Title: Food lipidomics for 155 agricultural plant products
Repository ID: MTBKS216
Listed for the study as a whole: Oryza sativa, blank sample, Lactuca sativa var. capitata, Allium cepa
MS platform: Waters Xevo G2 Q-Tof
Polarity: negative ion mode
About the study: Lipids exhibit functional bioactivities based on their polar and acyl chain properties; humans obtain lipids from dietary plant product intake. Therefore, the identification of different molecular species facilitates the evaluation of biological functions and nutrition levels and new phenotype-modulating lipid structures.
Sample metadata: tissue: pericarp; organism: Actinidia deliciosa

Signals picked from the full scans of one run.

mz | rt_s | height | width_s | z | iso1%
699.498 | 310 | 3.7e2 | 2 | - | -
832.608 | 310 | 2.0e2 | 2 | - | -
732.441 | 310 | 1.4e2 | 2 | - | -
724.526 | 310 | 4.9e2 | 2 | - | -
124.048 | 310 | 4.6e2 | 1 | - | -
130.044 | 310 | 4.5e2 | 1 | - | -
813.573 | 310 | 3.3e2 | 1 | - | -
793.435 | 310 | 1.6e2 | 2 | - | -
600.529 | 310 | 3.1e2 | 2 | - | -
462.409 | 310 | 2.9e2 | 1 | - | -
199.803 | 311 | 3.8e2 | 2 | - | -
123.057 | 311 | 2.1e2 | 5 | - | -
691.571 | 311 | 4.0e2 | 2 | - | -
886.552 | 311 | 2.8e2 | 2 | - | -
320.716 | 311 | 2.5e2 | 6 | - | -
873.644 | 311 | 3.2e2 | 2 | - | -
197.807 | 311 | 3.1e2 | 1 | - | -
101.933 | 311 | 2.1e2 | 1 | - | -
115.000 | 311 | 1.6e2 | 4 | - | -
670.456 | 312 | 4.9e2 | 2 | - | -
856.656 | 312 | 3.8e2 | 5 | - | -
324.713 | 312 | 3.3e2 | 3 | - | -
846.608 | 312 | 2.5e2 | 2 | - | -
462.401 | 312 | 2.4e2 | 3 | - | -
495.315 | 312 | 3.6e2 | 3 | - | -
673.482 | 312 | 2.4e2 | 4 | - | -
732.447 | 312 | 2.0e2 | 3 | - | -
197.810 | 313 | 3.3e2 | 2 | - | -
717.596 | 313 | 2.8e2 | 4 | - | -
736.619 | 313 | 2.3e2 | 4 | - | -
106.041 | 313 | 2.0e2 | 5 | - | -
741.597 | 313 | 4.1e2 | 3 | - | -
461.391 | 314 | 4.0e2 | 1 | - | -
757.596 | 314 | 3.7e2 | 2 | - | -
724.609 | 314 | 3.3e2 | 2 | - | -
668.567 | 314 | 2.4e2 | 3 | - | -
847.624 | 314 | 1.7e2 | 5 | - | -
111.003 | 315 | 4.0e2 | 5 | - | -
322.715 | 315 | 4.0e2 | 7 | - | -
694.462 | 315 | 3.7e2 | 4 | - | -
148.056 | 315 | 2.6e2 | 3 | - | -
142.878 | 315 | 2.2e2 | 5 | - | -
496.320 | 315 | 1.7e2 | 3 | - | -
700.504 | 315 | 1.3e2 | 2 | - | -
160.975 | 315 | 1.1e2 | 3 | - | -
299.202 | 315 | 4.7e2 | 4 | - | -
142.882 | 315 | 3.9e2 | 5 | - | -
797.598 | 315 | 1.9e2 | 3 | - | -
107.026 | 315 | 1.5e2 | 4 | - | -
461.403 | 315 | 5.0e2 | 4 | - | -
972.715 | 315 | 3.2e2 | 6 | - | -
1020.527 | 315 | 2.9e2 | 4 | - | -
830.588 | 315 | 2.7e2 | 4 | - | -
742.612 | 315 | 2.1e2 | 2 | - | -
134.896 | 315 | 2.0e2 | 3 | - | -
123.057 | 315 | 1.5e2 | 2 | - | -
741.612 | 315 | 1.8e2 | 3 | - | -
891.677 | 316 | 5.2e2 | 3 | - | -
845.679 | 316 | 3.3e2 | 4 | - | -
531.429 | 316 | 2.7e2 | 4 | - | -
902.687 | 316 | 2.5e2 | 4 | - | -
904.666 | 316 | 2.2e2 | 4 | - | -
967.538 | 316 | 1.2e2 | 3 | - | -
976.704 | 317 | 5.5e2 | 4 | - | -
695.461 | 317 | 5.0e2 | 4 | - | -
1005.660 | 317 | 3.5e2 | 4 | - | -
538.409 | 317 | 3.3e2 | 3 | - | -
957.686 | 317 | 2.9e2 | 5 | - | -
943.680 | 317 | 1.7e2 | 3 | - | -
123.050 | 317 | 1.5e2 | 2 | - | -
990.620 | 317 | 1.3e2 | 5 | - | -
868.693 | 317 | 1.3e2 | 4 | - | -
932.693 | 318 | 4.1e2 | 4 | - | -
972.628 | 318 | 2.2e2 | 3 | - | -
1001.692 | 318 | 1.3e2 | 3 | - | -
698.494 | 318 | 3.2e2 | 3 | - | -
672.468 | 318 | 2.7e2 | 2 | - | -
914.694 | 318 | 2.1e2 | 6 | - | -
956.680 | 319 | 4.8e2 | 3 | - | -
121.043 | 319 | 1.8e2 | 4 | - | -
130.041 | 319 | 1.5e2 | 3 | - | -
796.576 | 319 | 3.7e2 | 3 | - | -
134.032 | 319 | 3.4e2 | 4 | - | -
691.448 | 319 | 2.9e2 | 3 | - | -
999.723 | 319 | 2.7e2 | 3 | - | -
320.712 | 319 | 2.3e2 | 3 | - | -
883.547 | 319 | 4.2e2 | 2 | - | -
982.666 | 319 | 2.9e2 | 3 | - | -
697.480 | 320 | 5.5e2 | 3 | - | -
946.655 | 320 | 4.7e2 | 2 | - | -
133.016 | 320 | 3.6e2 | 1 | - | -
114.997 | 320 | 1.8e2 | 2 | - | -
320.720 | 320 | 3.7e2 | 6 | - | -
1023.538 | 320 | 2.2e2 | 2 | - | -
115.003 | 320 | 2.1e2 | 4 | - | -
219.840 | 320 | 1.5e2 | 2 | - | -
324.705 | 320 | 1.3e2 | 3 | - | -
941.636 | 320 | 2.6e2 | 2 | - | -
299.205 | 320 | 2.3e2 | 2 | - | -
691.435 | 321 | 5.1e2 | 2 | - | -
717.591 | 321 | 4.8e2 | 4 | - | -
732.444 | 321 | 1.8e2 | 2 | - | -
199.805 | 321 | 1.4e2 | 4 | - | -
669.445 | 321 | 5.0e2 | 2 | - | -
133.011 | 321 | 3.6e2 | 2 | - | -
182.838 | 321 | 2.7e2 | 2 | - | -
160.051 | 321 | 1.6e2 | 3 | - | -
797.581 | 321 | 1.2e2 | 2 | - | -
129.018 | 321 | 4.2e2 | 2 | - | -
698.479 | 321 | 3.6e2 | 2 | - | -
121.038 | 321 | 1.7e2 | 5 | - | -
139.009 | 321 | 1.5e2 | 2 | - | -
115.919 | 321 | 1.4e2 | 2 | - | -
831.630 | 321 | 1.3e2 | 3 | - | -
814.581 | 322 | 3.4e2 | 1 | - | -
692.431 | 322 | 2.4e2 | 2 | - | -
701.624 | 322 | 1.4e2 | 3 | - | -
492.489 | 322 | 3.8e2 | 5 | - | -
197.809 | 322 | 3.6e2 | 2 | - | -
654.612 | 322 | 1.5e2 | 4 | - | -
197.806 | 323 | 3.7e2 | 4 | - | -
690.580 | 323 | 2.9e2 | 3 | - | -
884.545 | 323 | 4.6e2 | 4 | - | -
699.485 | 323 | 3.1e2 | 2 | - | -
138.016 | 323 | 1.4e2 | 2 | - | -
719.591 | 323 | 1.3e2 | 3 | - | -
725.517 | 323 | 1.2e2 | 3 | - | -
111.009 | 323 | 5.1e2 | 2 | - | -
700.620 | 323 | 3.8e2 | 3 | - | -
916.703 | 323 | 1.2e2 | 2 | - | -
322.711 | 323 | 3.5e2 | 4 | - | -
101.932 | 324 | 4.0e2 | 2 | - | -
491.480 | 324 | 3.5e2 | 3 | - | -
195.810 | 324 | 3.2e2 | 5 | - | -
815.596 | 324 | 1.3e2 | 3 | - | -
691.440 | 324 | 3.8e2 | 3 | - | -
221.844 | 324 | 1.6e2 | 3 | - | -
769.431 | 324 | 1.3e2 | 3 | - | -
501.424 | 324 | 4.7e2 | 4 | - | -
670.450 | 324 | 3.9e2 | 3 | - | -
134.892 | 324 | 3.6e2 | 2 | - | -
144.878 | 324 | 2.9e2 | 2 | - | -
699.502 | 324 | 2.9e2 | 2 | - | -
101.935 | 324 | 2.7e2 | 2 | - | -
121.041 | 324 | 1.2e2 | 5 | - | -
700.589 | 325 | 3.8e2 | 3 | - | -
670.460 | 325 | 3.8e2 | 5 | - | -
694.455 | 325 | 3.6e2 | 1 | - | -
986.662 | 325 | 2.3e2 | 2 | - | -
781.599 | 325 | 1.0e2 | 3 | - | -
219.847 | 325 | 2.4e2 | 3 | - | -
683.603 | 325 | 4.3e2 | 2 | - | -
924.600 | 325 | 4.0e2 | 1 | - | -
884.547 | 325 | 3.8e2 | 2 | - | -
703.582 | 326 | 5.5e2 | 4 | - | -
872.679 | 326 | 4.9e2 | 4 | - | -
320.714 | 326 | 4.6e2 | 3 | - | -
975.748 | 326 | 3.5e2 | 2 | - | -
890.668 | 326 | 2.0e2 | 3 | - | -
693.454 | 326 | 5.6e2 | 4 | - | -
785.577 | 326 | 3.4e2 | 2 | - | -
825.647 | 326 | 2.7e2 | 3 | - | -
121.036 | 326 | 2.0e2 | 1 | - | -
523.486 | 326 | 1.8e2 | 3 | - | -
106.041 | 326 | 1.7e2 | 5 | - | -
134.896 | 326 | 1.6e2 | 2 | - | -
699.492 | 326 | 4.7e2 | 2 | - | -
824.665 | 326 | 4.1e2 | 5 | - | -
148.051 | 327 | 3.7e2 | 3 | - | -
461.399 | 327 | 1.8e2 | 2 | - | -
862.644 | 327 | 5.1e2 | 2 | - | -
985.646 | 327 | 4.1e2 | 4 | - | -
530.429 | 327 | 3.3e2 | 2 | - | -
922.638 | 327 | 2.7e2 | 3 | - | -
195.817 | 327 | 2.4e2 | 2 | - | -
136.048 | 327 | 1.9e2 | 2 | - | -
764.594 | 327 | 2.1e2 | 3 | - | -
734.470 | 327 | 1.6e2 | 4 | - | -
101.932 | 327 | 1.8e2 | 4 | - | -
197.811 | 328 | 3.5e2 | 8 | - | -
115.000 | 328 | 3.2e2 | 2 | - | -
134.034 | 328 | 1.7e2 | 1 | - | -
812.630 | 328 | 3.1e2 | 3 | - | -
725.514 | 328 | 1.6e2 | 4 | - | -
142.884 | 328 | 2.6e2 | 7 | - | -
670.452 | 329 | 3.1e2 | 8 | - | -
144.925 | 329 | 2.4e2 | 3 | - | -
673.482 | 329 | 2.3e2 | 3 | - | -
134.890 | 329 | 2.2e2 | 5 | - | -
409.401 | 330 | 4.7e2 | 4 | - | -
810.596 | 330 | 4.2e2 | 4 | - | -
941.710 | 330 | 2.2e2 | 2 | - | -
121.041 | 330 | 1.5e2 | 5 | - | -
954.658 | 330 | 5.3e2 | 5 | - | -
1017.678 | 330 | 4.3e2 | 2 | 1 | 38
445.449 | 330 | 3.3e2 | 5 | - | -
192.026 | 330 | 1.4e2 | 7 | - | -
445.438 | 331 | 2.8e2 | 6 | - | -
526.414 | 331 | 2.8e2 | 5 | - | -
650.273 | 332 | 4.2e2 | 5 | - | -
